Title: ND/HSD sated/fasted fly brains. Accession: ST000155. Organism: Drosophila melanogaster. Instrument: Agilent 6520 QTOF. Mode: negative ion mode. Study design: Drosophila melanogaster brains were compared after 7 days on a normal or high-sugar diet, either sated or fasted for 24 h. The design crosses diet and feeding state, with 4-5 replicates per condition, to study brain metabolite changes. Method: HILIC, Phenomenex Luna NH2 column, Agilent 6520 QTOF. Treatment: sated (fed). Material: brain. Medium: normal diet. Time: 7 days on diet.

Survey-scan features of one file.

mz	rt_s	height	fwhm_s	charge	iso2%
294.889	1068	1.9e3	52	-	-
192.904	1068	1.2e3	38	-	-
235.180	1068	6.9e2	41	-	-
171.140	1070	7.2e2	36	-	-
430.834	1071	1.2e3	36	-	-
270.886	1071	9.6e2	18	-	-
1030.014	1071	8.1e2	50	-	-
121.029	1072	1.3e3	37	-	-
239.017	1073	8.7e2	7	-	-
137.935	1075	7.8e2	36	-	-
214.915	1077	1.6e3	46	-	-
397.863	1079	8.9e2	27	-	-
239.027	1082	7.0e2	6	-	-
346.878	1083	7.5e2	49	-	-
141.015	1084	8.3e2	16	-	-
289.905	1085	7.5e2	10	-	-
490.801	1085	7.2e2	26	-	-
247.046	1085	6.6e2	12	-	-
534.808	1086	8.0e2	8	-	-
372.868	1086	7.9e2	44	-	-
165.022	1086	7.3e2	12	-	-
248.976	1088	1.1e3	5	-	-
143.106	1088	7.8e2	11	-	-
456.828	1089	7.6e2	22	-	-
372.865	1090	7.4e2	9	-	-
270.888	1091	9.3e2	12	-	-
354.859	1091	7.1e2	9	-	-
293.891	1092	2.0e3	55	-	-
312.902	1092	1.3e3	48	-	-
1041.039	1092	1.2e3	24	-	-
143.108	1092	7.7e2	47	-	-
122.969	1093	6.6e2	15	-	-
371.869	1094	9.0e2	51	-	-
490.806	1094	6.9e2	6	-	-
268.901	1095	9.9e2	33	-	-
274.881	1098	1.9e3	72	-	-
338.895	1098	1.1e3	10	-	-
354.855	1098	7.1e2	61	-	-
318.888	1099	7.1e2	21	-	-
134.972	1099	6.8e2	28	-	-
287.911	1100	1.8e3	25	-	-
442.866	1100	1.3e3	65	-	-
150.935	1100	1.1e3	12	-	-
490.801	1100	9.1e2	30	-	-
186.973	1100	7.0e2	12	-	-
115.076	1100	6.5e2	17	-	-
366.887	1101	2.2e3	56	-	-
214.914	1101	2.1e3	33	1	23
194.937	1101	1.8e3	45	-	-
365.888	1101	1.1e3	44	-	-
150.939	1101	1.0e3	10	-	-
444.863	1101	7.1e2	49	-	-
196.904	1102	1.7e3	51	-	-
209.935	1102	7.1e2	41	-	-
174.057	1102	6.7e2	10	-	-
259.919	1105	9.3e2	12	-	-
328.058	1106	9.5e2	15	-	-
518.844	1106	8.2e2	8	-	-
176.930	1106	7.4e2	9	-	-
272.089	1107	1.1e3	16	-	-
321.088	1108	1.8e3	24	-	-
304.062	1111	7.8e2	20	-	-
192.904	1111	7.4e2	22	-	-
257.926	1115	9.4e2	54	-	-
155.946	1117	1.5e3	11	-	-
312.904	1117	1.3e3	19	-	-
173.099	1117	7.4e2	9	-	-
318.888	1118	6.8e2	24	-	-
289.908	1119	8.0e2	16	-	-
294.889	1120	1.5e3	19	-	-
194.939	1121	1.7e3	16	-	-
414.873	1121	1.4e3	37	-	-
338.068	1121	7.1e2	20	-	-
691.977	1122	9.0e2	59	-	-
442.865	1122	6.6e2	8	-	-
335.901	1123	1.8e3	34	-	-
412.825	1123	1.6e3	38	-	-
552.819	1123	1.0e3	10	-	-
440.872	1123	9.7e2	53	-	-
372.865	1123	7.3e2	24	-	-
318.084	1124	2.2e3	6	-	-
518.848	1124	1.4e3	23	-	-
395.869	1124	1.4e3	33	-	-
578.815	1124	1.2e3	20	-	-
203.067	1124	9.2e2	5	-	-
255.235	1124	8.9e2	15	-	-
233.066	1124	8.0e2	6	-	-
500.839	1124	7.5e2	23	-	-
552.814	1124	7.2e2	17	-	-
376.136	1125	1.9e3	6	-	-
456.831	1125	1.8e3	16	1	33
164.013	1125	1.7e3	6	-	-
430.834	1125	1.3e3	47	-	-
473.843	1125	1.2e3	18	-	-
150.935	1125	1.0e3	24	-	-
533.811	1125	7.9e2	8	-	-
366.986	1126	1.1e3	12	-	-
144.066	1127	1.1e3	8	-	-
503.961	1128	1.2e3	13	1	-
128.035	1128	9.4e2	9	-	-
259.919	1128	7.6e2	7	-	-
1041.043	1129	1.2e3	5	-	-
365.986	1129	8.9e2	8	-	-
112.042	1130	1.8e3	10	-	-
504.078	1130	1.0e3	7	-	-
138.939	1131	7.6e2	16	-	-
173.103	1131	7.5e2	8	-	-
278.016	1131	7.2e2	6	-	-
132.032	1132	2.1e3	11	-	-
58.031	1132	1.1e3	9	-	-
192.901	1132	7.4e2	10	-	-
71.015	1133	2.1e3	10	-	-
387.044	1133	1.1e3	8	-	-
70.031	1133	9.4e2	9	-	-
218.005	1133	8.0e2	10	-	-
59.015	1134	1.4e3	11	-	-
369.989	1134	1.0e3	10	-	-
425.983	1136	8.7e2	13	-	-
329.047	1141	1.9e3	7	-	-
194.956	1141	1.8e3	5	-	-
116.977	1141	1.7e3	5	-	-
74.038	1142	1.8e3	5	-	-
115.092	1142	7.1e2	7	-	-
421.086	1142	6.9e2	6	-	-
173.974	1143	2.2e3	7	-	-
240.023	1143	1.6e3	7	-	-
306.094	1143	1.3e3	7	-	-
338.915	1143	9.5e2	6	-	-
136.040	1143	9.1e2	5	-	-
236.009	1143	8.0e2	5	-	-
466.961	1143	7.7e2	8	-	-
412.840	1143	6.7e2	9	-	-
157.140	1144	1.6e3	5	-	-
156.965	1144	1.5e3	5	-	-
71.029	1144	1.1e3	7	-	-
370.885	1144	1.1e3	9	-	-
231.044	1144	1.0e3	6	-	-
293.909	1144	8.9e2	7	-	-
138.955	1144	7.9e2	5	-	-
259.938	1144	7.8e2	6	-	-
152.064	1144	7.4e2	5	-	-
996.010	1145	1.1e3	164	-	-
396.967	1145	1.1e3	6	-	-
397.878	1145	1.0e3	9	-	-
347.008	1148	1.2e3	8	-	-
192.912	1148	1.1e3	7	-	-
68.058	1148	9.1e2	7	-	-
198.963	1148	9.0e2	7	-	-
524.982	1148	8.8e2	8	-	-
427.993	1148	6.9e2	8	-	-
291.092	1149	2.2e3	7	-	-
428.990	1149	2.0e3	7	-	-
351.014	1149	1.4e3	8	-	-
288.995	1149	1.3e3	8	-	-
441.966	1149	1.1e3	9	-	-
363.990	1149	1.1e3	8	-	-
404.944	1149	9.9e2	6	-	-
594.967	1149	8.5e2	8	-	-
524.971	1149	8.3e2	9	-	-
114.935	1149	8.0e2	7	-	-
437.062	1149	7.9e2	5	-	-
1030.011	1149	7.8e2	72	-	-
558.941	1149	7.8e2	7	-	-
500.963	1149	7.2e2	9	-	-
553.082	1149	6.7e2	4	-	-
337.002	1150	1.6e3	8	-	-
480.970	1150	1.5e3	7	-	-
516.993	1150	1.4e3	7	-	-
188.065	1150	1.1e3	8	-	-
193.992	1150	1.1e3	8	-	-
525.077	1150	9.4e2	6	-	-
506.963	1150	7.6e2	5	-	-
488.966	1150	7.6e2	8	-	-
266.057	1150	6.6e2	5	-	-
155.954	1151	1.9e3	14	-	-
234.929	1151	1.6e3	7	-	-
576.958	1151	1.6e3	8	1	-
384.980	1151	1.2e3	12	-	-
414.981	1151	1.1e3	7	-	-
150.947	1151	8.0e2	10	-	-
88.046	1151	7.3e2	13	-	-
283.270	1151	6.5e2	21	-	-
306.084	1152	1.3e3	8	-	-
150.940	1152	1.2e3	14	-	-
260.034	1152	8.5e2	6	-	-
98.960	1152	7.4e2	8	-	-
257.933	1153	1.2e3	9	-	-
473.851	1153	8.3e2	7	-	-
435.093	1153	6.9e2	10	-	-
156.952	1154	1.9e3	12	-	-
456.839	1154	1.1e3	5	-	-
578.820	1154	1.1e3	25	1	36
356.253	1154	7.5e2	7	-	-
621.335	1154	7.1e2	10	-	-
337.901	1155	2.1e3	25	-	-
412.829	1155	1.5e3	21	-	-
414.879	1155	1.3e3	8	1	27
440.874	1155	1.2e3	17	-	-
115.008	1155	1.0e3	12	-	-
176.051	1155	9.6e2	16	-	-
